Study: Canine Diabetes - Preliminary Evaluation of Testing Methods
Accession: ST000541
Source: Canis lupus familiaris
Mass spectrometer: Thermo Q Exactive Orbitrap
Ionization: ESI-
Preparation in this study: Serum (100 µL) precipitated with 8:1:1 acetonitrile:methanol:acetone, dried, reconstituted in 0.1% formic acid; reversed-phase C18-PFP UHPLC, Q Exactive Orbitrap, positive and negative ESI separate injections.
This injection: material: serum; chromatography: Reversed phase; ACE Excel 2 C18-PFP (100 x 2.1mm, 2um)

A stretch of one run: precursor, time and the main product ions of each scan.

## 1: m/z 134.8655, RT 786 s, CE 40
[84.8669,1%]
[99.9258,14%]
[134.8657,100%]

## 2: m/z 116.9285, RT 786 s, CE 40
[99.9258,36%]
[100.9258,2%]
[116.9286,100%]

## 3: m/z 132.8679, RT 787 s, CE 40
[65.0142,1%]
[91.0301,1%]
[127.8425,1%]
[132.8680,100%]

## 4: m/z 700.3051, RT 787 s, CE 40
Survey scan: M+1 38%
[67.0632,6%]
[112.9856,100%]
[192.9245,6%]
[211.8969,6%]
[315.0966,6%]

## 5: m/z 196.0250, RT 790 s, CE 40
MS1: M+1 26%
[92.9291,18%]
[94.9264,19%]
[107.0138,15%]
[135.0091,45%]
[181.0014,100%]
[196.0242,20%]

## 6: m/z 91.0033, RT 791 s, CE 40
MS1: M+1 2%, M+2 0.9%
[65.0141,100%]
[65.7599,45%]
[76.7975,48%]
[86.7683,43%]

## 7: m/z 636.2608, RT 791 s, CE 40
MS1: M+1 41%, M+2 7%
[92.0582,2%]
[99.9253,2%]
[116.9286,100%]
[337.9603,2%]
[391.1858,3%]
[397.3585,2%]

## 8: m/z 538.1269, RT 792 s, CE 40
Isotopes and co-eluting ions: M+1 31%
[99.9258,100%]
[102.9297,19%]
[109.9071,17%]
[118.9242,22%]
[191.0782,17%]
[242.2060,20%]
[242.2327,25%]
[340.2226,18%]
[450.0382,20%]
[496.3982,21%]

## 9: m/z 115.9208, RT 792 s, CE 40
[97.9311,8%]
[99.9258,100%]
[115.9205,5%]

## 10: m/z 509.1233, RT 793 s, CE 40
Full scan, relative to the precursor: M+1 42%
[71.7283,27%]
[99.9258,100%]
[266.9310,25%]
[387.4514,25%]

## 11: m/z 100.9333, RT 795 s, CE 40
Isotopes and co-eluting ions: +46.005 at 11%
[83.9304,1%]
[100.9334,100%]

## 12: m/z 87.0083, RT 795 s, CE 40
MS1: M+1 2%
[78.6855,11%]
[82.7981,12%]
[87.0083,100%]

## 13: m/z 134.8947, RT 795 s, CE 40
[99.9257,7%]
[134.8947,100%]

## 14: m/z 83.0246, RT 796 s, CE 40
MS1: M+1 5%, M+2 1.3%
[66.9585,1%]
[68.0010,2%]
[83.0247,100%]

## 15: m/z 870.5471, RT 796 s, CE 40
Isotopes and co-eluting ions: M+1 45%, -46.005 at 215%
[92.0883,83%]
[112.9856,100%]
[143.9732,42%]
[178.0777,45%]

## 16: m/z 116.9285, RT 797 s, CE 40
[99.9258,36%]
[100.9261,1%]
[116.9286,100%]

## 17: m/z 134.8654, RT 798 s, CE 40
[99.9258,22%]
[134.8657,100%]

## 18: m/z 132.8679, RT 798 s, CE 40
[86.9904,1%]
[124.1106,1%]
[132.8680,100%]

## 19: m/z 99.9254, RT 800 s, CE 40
[97.9310,6%]
[99.9258,100%]

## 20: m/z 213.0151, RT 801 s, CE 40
[64.0189,6%]
[103.8718,6%]
[118.9241,100%]
[177.9030,25%]
[197.9923,25%]

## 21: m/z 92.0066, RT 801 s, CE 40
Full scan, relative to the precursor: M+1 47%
[65.0139,100%]

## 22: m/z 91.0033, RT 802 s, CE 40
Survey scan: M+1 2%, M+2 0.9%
[51.0737,95%]
[65.0139,96%]
[77.0571,100%]

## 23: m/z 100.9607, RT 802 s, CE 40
[83.9304,4%]
[100.9608,100%]

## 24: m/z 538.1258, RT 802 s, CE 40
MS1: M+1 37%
[83.9015,24%]
[92.0799,47%]
[94.0761,21%]
[99.9255,100%]
[106.8755,26%]
[231.9572,26%]

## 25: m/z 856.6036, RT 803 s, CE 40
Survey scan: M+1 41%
[69.0023,54%]
[78.9588,100%]
[129.1381,60%]
[169.1716,52%]
[283.2624,66%]
[305.2497,100%]
[330.2382,56%]
[563.2866,66%]
[816.7730,64%]

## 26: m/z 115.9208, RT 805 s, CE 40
[89.0144,2%]
[97.9311,10%]
[99.9258,100%]
[115.9205,5%]

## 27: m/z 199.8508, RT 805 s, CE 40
[72.0590,10%]
[92.0882,12%]
[99.9259,82%]
[199.8519,100%]

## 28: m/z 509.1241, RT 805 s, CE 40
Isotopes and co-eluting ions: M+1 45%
[68.0744,26%]
[92.0869,30%]
[99.9258,100%]
[115.9206,31%]
[176.9315,30%]
[177.9401,61%]
[201.1621,26%]
[245.1218,28%]
[474.0657,32%]
[509.1250,49%]

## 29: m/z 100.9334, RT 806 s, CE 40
[83.9307,2%]
[100.9334,100%]

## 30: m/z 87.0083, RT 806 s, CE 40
[54.9151,9%]
[62.9875,10%]
[69.0649,10%]
[87.0083,100%]
